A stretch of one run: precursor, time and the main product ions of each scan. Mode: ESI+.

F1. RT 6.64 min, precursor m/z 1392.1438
110.0680 : 0.381
120.0781 : 1.000
129.1010 : 0.726
136.0739 : 0.667
141.0977 : 0.427
189.1228 : 0.578
226.1484 : 0.426
284.1202 : 0.975
302.2025 : 0.348
730.8833 : 0.367

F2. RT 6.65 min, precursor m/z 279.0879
123.1130 : 0.058
167.0160 : 0.057
173.0441 : 0.065
174.0502 : 0.058
201.0437 : 1.000
202.0454 : 0.250
202.0768 : 0.063
219.0531 : 0.206
220.8174 : 0.061
279.0894 : 0.588

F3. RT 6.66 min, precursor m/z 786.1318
120.0787 : 1.000
129.0999 : 0.852
173.1250 : 0.215
187.0681 : 0.218
187.1405 : 0.246
205.0978 : 0.221
215.1361 : 0.282
216.0944 : 0.268
716.4329 : 0.312
716.9348 : 0.235

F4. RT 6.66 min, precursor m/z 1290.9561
110.0692 : 0.329
120.0787 : 0.971
129.0995 : 0.965
131.1150 : 0.294
136.0726 : 1.000
143.1168 : 0.319
189.1202 : 0.379
226.1156 : 0.350
284.1195 : 0.601
585.2972 : 0.332

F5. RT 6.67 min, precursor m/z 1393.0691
110.0688 : 0.492
120.0787 : 0.818
129.0994 : 0.714
132.1001 : 0.367
136.0718 : 0.940
141.0974 : 0.296
143.1156 : 0.301
189.1206 : 0.960
284.1205 : 1.000
684.5971 : 0.290

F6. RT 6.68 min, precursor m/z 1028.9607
120.0808 : 1.000
129.1006 : 0.677
136.0750 : 0.470
159.0890 : 0.429
183.1459 : 0.323
201.1226 : 0.353
211.1390 : 0.447
213.0855 : 0.308
500.2333 : 0.447
812.7634 : 0.444

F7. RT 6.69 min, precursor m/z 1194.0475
120.0797 : 0.860
129.1012 : 1.000
136.0742 : 0.500
189.1214 : 0.249
200.1023 : 0.319
226.1173 : 0.333
244.0969 : 0.239
284.1215 : 0.580
684.8679 : 0.318
730.9007 : 0.241

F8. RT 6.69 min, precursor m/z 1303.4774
120.0785 : 0.816
129.1010 : 0.894
136.0748 : 0.559
171.1114 : 0.292
185.1621 : 0.305
189.1236 : 0.279
244.0922 : 0.357
284.1214 : 1.000
302.2034 : 0.321
912.8112 : 0.279

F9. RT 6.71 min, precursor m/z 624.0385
477.9946 : 0.056
540.0114 : 0.141
622.0365 : 1.000

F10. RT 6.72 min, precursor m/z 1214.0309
110.0716 : 0.267
120.0824 : 1.000
129.1029 : 0.842
136.0771 : 0.358
189.1240 : 0.272
201.1244 : 0.340
203.1035 : 0.305
231.0999 : 0.256
284.1262 : 0.310
656.3442 : 0.246

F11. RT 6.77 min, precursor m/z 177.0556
93.0327 : 0.063
121.0281 : 0.294
149.0240 : 1.000
150.0267 : 0.110

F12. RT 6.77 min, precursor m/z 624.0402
477.9932 : 0.043
540.0110 : 0.134
622.0358 : 1.000

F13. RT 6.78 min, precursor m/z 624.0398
477.9940 : 0.047
540.0108 : 0.115
558.0212 : 0.049
622.0361 : 1.000

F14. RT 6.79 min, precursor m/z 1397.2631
120.0817 : 0.766
129.1011 : 1.000
136.0771 : 0.910
152.0592 : 0.606
189.1268 : 0.742
191.1192 : 0.532
201.1232 : 0.894
211.1446 : 0.508
284.1256 : 0.880
397.2126 : 0.665

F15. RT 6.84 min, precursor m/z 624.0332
477.9878 : 0.051
540.0044 : 0.118
558.0151 : 0.041
622.0291 : 1.000

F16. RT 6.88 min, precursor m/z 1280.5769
120.0796 : 1.000
129.1013 : 0.494
136.0742 : 0.429
173.1258 : 0.369
183.1505 : 0.401
226.1161 : 0.435
240.1006 : 0.588
284.1245 : 0.418
624.5765 : 0.349
713.1287 : 0.360

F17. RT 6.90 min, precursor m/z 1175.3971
102.0533 : 0.373
120.0798 : 0.968
129.1018 : 1.000
136.0759 : 0.778
244.0900 : 0.413
284.1214 : 0.722
624.5784 : 0.569
649.3386 : 0.502
656.8397 : 0.460
716.4304 : 0.452

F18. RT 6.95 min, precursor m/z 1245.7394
110.0707 : 0.428
120.0813 : 1.000
129.1013 : 0.877
136.0741 : 0.471
189.1210 : 0.476
226.1213 : 0.428
226.1532 : 0.421
284.1245 : 0.449
473.2333 : 0.363
650.0895 : 0.361

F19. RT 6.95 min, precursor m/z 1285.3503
110.0693 : 0.299
120.0785 : 1.000
129.1009 : 0.475
132.1018 : 0.444
136.0738 : 0.540
152.0524 : 0.341
189.1243 : 0.342
201.1259 : 0.319
204.0897 : 0.362
785.9284 : 0.295

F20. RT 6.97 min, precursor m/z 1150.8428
120.0803 : 0.505
121.0812 : 0.381
129.0996 : 0.878
136.0737 : 0.646
138.0531 : 0.376
185.1254 : 0.365
201.1200 : 0.450
226.1153 : 1.000
244.0909 : 0.741
287.1349 : 0.344

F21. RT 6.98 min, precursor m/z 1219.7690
110.0696 : 0.308
120.0776 : 1.000
129.0997 : 0.486
136.0730 : 0.314
159.0877 : 0.417
185.1214 : 0.426
229.0802 : 0.327
244.0906 : 0.622
293.1048 : 0.310
357.1370 : 0.385

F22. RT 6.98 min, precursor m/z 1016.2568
120.0783 : 1.000
129.1005 : 0.577
136.0727 : 0.562
147.1098 : 0.428
159.0924 : 0.333
168.0661 : 0.354
171.1069 : 0.331
185.1290 : 0.361
201.1172 : 0.405
227.1005 : 0.377

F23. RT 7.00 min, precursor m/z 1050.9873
120.0783 : 0.534
129.1003 : 0.231
136.0729 : 0.354
227.0996 : 0.296
229.0790 : 0.380
244.0895 : 1.000
246.1045 : 0.354
357.1354 : 0.537
357.1692 : 0.243
470.2162 : 0.258

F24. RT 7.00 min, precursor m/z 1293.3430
120.0788 : 0.305
129.1006 : 0.198
133.0572 : 0.178
229.0763 : 0.167
244.0888 : 1.000
246.1056 : 0.253
357.1341 : 0.558
357.1677 : 0.198
470.2180 : 0.253
571.2604 : 0.204

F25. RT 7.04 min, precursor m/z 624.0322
477.9897 : 0.052
540.0052 : 0.138
558.0153 : 0.046
622.0296 : 1.000

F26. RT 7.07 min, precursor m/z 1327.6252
115.0870 : 0.386
120.0791 : 0.354
129.1014 : 1.000
136.0723 : 0.628
169.1306 : 0.330
200.1411 : 0.325
240.1341 : 0.501
275.1709 : 0.367
284.1218 : 0.460
935.1729 : 0.345

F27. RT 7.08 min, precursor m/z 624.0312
477.9902 : 0.054
540.0056 : 0.128
558.0161 : 0.053
622.0295 : 1.000

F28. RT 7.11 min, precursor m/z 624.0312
475.9922 : 0.041
477.9882 : 0.056
540.0055 : 0.134
558.0148 : 0.045
622.0292 : 1.000

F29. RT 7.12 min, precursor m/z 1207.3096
120.0801 : 1.000
129.1014 : 0.858
136.0743 : 0.583
138.0549 : 0.433
204.0849 : 0.379
213.0830 : 0.439
244.0936 : 0.550
275.1725 : 0.401
284.1225 : 0.501
371.1837 : 0.572

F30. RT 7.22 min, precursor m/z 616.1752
185.0974 : 0.023
498.1497 : 0.033
555.1688 : 0.051
556.1664 : 0.024
557.1614 : 0.485
558.1633 : 0.166
559.1674 : 0.020
614.1818 : 0.083
616.1746 : 1.000

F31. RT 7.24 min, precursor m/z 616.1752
498.1500 : 0.040
555.1649 : 0.035
557.1628 : 0.408
558.1650 : 0.131
559.1668 : 0.023
614.1807 : 0.061
616.1758 : 1.000

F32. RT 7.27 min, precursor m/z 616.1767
498.1498 : 0.032
555.1682 : 0.025
557.1631 : 0.405
558.1661 : 0.136
559.1688 : 0.029
614.1799 : 0.067
616.1767 : 1.000

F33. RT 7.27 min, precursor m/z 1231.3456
120.0801 : 0.079
136.0745 : 0.076
498.1483 : 0.101
571.1772 : 0.225
572.1765 : 0.112
613.1733 : 0.083
615.1675 : 1.000
616.1707 : 0.616
617.1741 : 0.167
1231.3446 : 0.396

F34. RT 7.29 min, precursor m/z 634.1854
119.0529 : 0.118
120.0822 : 0.195
187.0959 : 0.113
217.1345 : 0.133
509.4673 : 0.121
573.1542 : 0.200
614.1820 : 0.136
616.1726 : 1.000
617.1832 : 0.333
632.1793 : 0.178

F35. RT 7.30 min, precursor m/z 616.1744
498.1476 : 0.031
555.1636 : 0.024
557.1616 : 0.475
558.1635 : 0.156
559.1656 : 0.027
614.1777 : 0.050
616.1747 : 1.000

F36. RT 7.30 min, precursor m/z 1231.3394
498.1441 : 0.066
571.1744 : 0.183
572.1761 : 0.063
597.1534 : 0.067
613.1689 : 0.078
615.1649 : 1.000
616.1697 : 0.491
617.1721 : 0.160
1229.3428 : 0.052
1231.3416 : 0.290

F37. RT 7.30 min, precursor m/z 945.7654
120.0791 : 0.763
129.1014 : 0.604
136.0745 : 1.000
221.1277 : 0.307
242.1487 : 0.286
244.0904 : 0.297
284.1948 : 0.328
616.1725 : 0.536
794.3997 : 0.500
907.4836 : 0.340

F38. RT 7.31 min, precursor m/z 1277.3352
129.1006 : 0.128
223.0203 : 0.093
571.1745 : 0.187
572.1750 : 0.095
615.1637 : 1.000
616.1703 : 0.672
617.1706 : 0.164
1231.3368 : 0.548
1232.3412 : 0.386
1233.3433 : 0.158

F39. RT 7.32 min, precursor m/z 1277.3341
120.0790 : 0.090
129.1009 : 0.102
571.1758 : 0.267
572.1780 : 0.136
615.1646 : 1.000
616.1702 : 0.689
617.1739 : 0.163
1231.3401 : 0.461
1232.3424 : 0.392
1233.3411 : 0.134

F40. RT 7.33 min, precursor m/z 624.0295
455.9839 : 0.043
477.9865 : 0.061
540.0035 : 0.140
558.0137 : 0.051
622.0266 : 1.000

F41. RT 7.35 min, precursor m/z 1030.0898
129.1022 : 0.926
159.0884 : 0.692
200.1029 : 0.952
271.1406 : 0.681
328.1606 : 0.608
342.1777 : 0.594
616.1779 : 1.000
675.6764 : 0.582
676.0089 : 0.781
785.0665 : 0.697

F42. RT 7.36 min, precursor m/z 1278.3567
129.1028 : 0.174
223.0197 : 0.147
571.1790 : 0.285
572.1768 : 0.133
615.1674 : 0.904
616.1730 : 1.000
617.1757 : 0.342
1231.3434 : 0.536
1232.3522 : 0.473
1233.3481 : 0.325

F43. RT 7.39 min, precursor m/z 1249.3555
129.1031 : 0.395
132.0834 : 0.240
136.0749 : 0.407
143.1161 : 0.228
159.0943 : 0.242
171.1147 : 0.212
441.1942 : 0.206
615.1672 : 0.413
616.1746 : 1.000
1231.3448 : 0.249

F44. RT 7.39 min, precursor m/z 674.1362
110.0685 : 0.233
129.1017 : 0.222
152.0548 : 0.179
201.1226 : 0.190
521.1355 : 0.246
594.1641 : 0.157
614.1704 : 0.233
616.1743 : 1.000
617.1803 : 0.745
656.1748 : 0.240

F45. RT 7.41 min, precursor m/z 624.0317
477.9887 : 0.045
540.0048 : 0.125
622.0291 : 1.000

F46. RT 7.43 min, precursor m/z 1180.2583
129.1019 : 1.000
136.0753 : 0.494
200.1025 : 0.723
204.1306 : 0.591
244.0937 : 0.565
271.1378 : 0.532
287.1347 : 0.424
461.2693 : 0.424
652.3371 : 0.486
1063.0316 : 0.400

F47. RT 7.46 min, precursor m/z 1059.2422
120.0817 : 0.541
129.1012 : 0.804
200.1029 : 1.000
230.1155 : 0.537
257.1220 : 0.527
271.1382 : 0.531
358.1768 : 0.523
616.1686 : 0.725
651.9974 : 0.625
708.6950 : 0.531

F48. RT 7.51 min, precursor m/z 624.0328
477.9883 : 0.057
540.0046 : 0.134
558.0155 : 0.053
622.0292 : 1.000

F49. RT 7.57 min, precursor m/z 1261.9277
129.1014 : 0.882
204.1339 : 0.563
314.1155 : 0.972
326.1715 : 1.000
454.2311 : 0.739
631.3387 : 0.548
794.4015 : 0.962
907.4880 : 0.529
1020.5670 : 0.581
1092.6119 : 0.548

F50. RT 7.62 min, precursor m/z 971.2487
120.0790 : 0.265
129.0658 : 0.280
129.1017 : 1.000
136.0760 : 0.296
155.0793 : 0.277
200.1019 : 0.491
244.0919 : 0.299
258.1084 : 0.300
271.1401 : 0.553
652.3347 : 0.354

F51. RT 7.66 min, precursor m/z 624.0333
477.9884 : 0.055
540.0052 : 0.123
622.0295 : 1.000

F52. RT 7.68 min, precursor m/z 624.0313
477.9881 : 0.048
540.0056 : 0.120
622.0293 : 1.000

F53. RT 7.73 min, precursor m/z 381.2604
131.9327 : 0.060
140.9992 : 0.069
161.0005 : 0.053
171.0622 : 0.413
172.0661 : 0.064
173.0790 : 0.110
202.9061 : 0.048
262.0624 : 0.048
262.8608 : 0.054
381.2597 : 1.000

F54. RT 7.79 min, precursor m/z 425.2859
98.9875 : 0.112
107.0851 : 0.221
170.9014 : 0.115
214.9811 : 0.125
215.0874 : 1.000
216.0900 : 0.177
217.1024 : 0.132
277.2187 : 0.119
422.3083 : 0.117
425.2849 : 0.948

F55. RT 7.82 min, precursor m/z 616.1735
110.0727 : 0.054
135.0860 : 0.060
136.0836 : 0.054
437.1987 : 0.055
543.1558 : 0.062
555.1672 : 0.066
557.1585 : 0.456
558.1616 : 0.276
614.1741 : 0.093
616.1746 : 1.000

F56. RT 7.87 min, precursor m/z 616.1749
127.0830 : 0.064
440.2513 : 0.059
498.1476 : 0.071
516.6806 : 0.057
540.0038 : 0.056
557.1633 : 0.302
558.1666 : 0.269
559.1638 : 0.083
614.1785 : 0.066
616.1776 : 1.000

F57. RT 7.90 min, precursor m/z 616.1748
146.0932 : 0.110
261.1073 : 0.071
331.6683 : 0.069
492.3228 : 0.073
498.1626 : 0.074
555.1661 : 0.076
556.1743 : 0.079
557.1595 : 0.328
614.1757 : 0.071
616.1755 : 1.000

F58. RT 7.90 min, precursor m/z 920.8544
120.0782 : 0.958
129.1009 : 1.000
136.0757 : 0.990
159.0909 : 0.776
183.1117 : 0.388
203.0853 : 0.460
204.0853 : 0.470
216.0998 : 0.348
228.1333 : 0.428
242.1466 : 0.361

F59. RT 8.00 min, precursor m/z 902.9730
120.0792 : 1.000
129.1015 : 0.815
185.1278 : 0.462
200.1368 : 0.574
228.1333 : 0.349
258.1474 : 0.378
341.2155 : 0.624
414.2103 : 0.450
491.2500 : 0.698
491.7512 : 0.423

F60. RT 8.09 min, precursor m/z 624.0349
477.9876 : 0.064
540.0053 : 0.110
558.0142 : 0.043
622.0294 : 1.000

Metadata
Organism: Homo sapiens
MS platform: maXis
Study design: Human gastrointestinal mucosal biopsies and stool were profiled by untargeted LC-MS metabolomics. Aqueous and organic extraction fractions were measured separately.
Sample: method: aqueous extract, maXis; material: gastrointestinal mucosal biopsy or stool
Study: Human dataset
MassIVE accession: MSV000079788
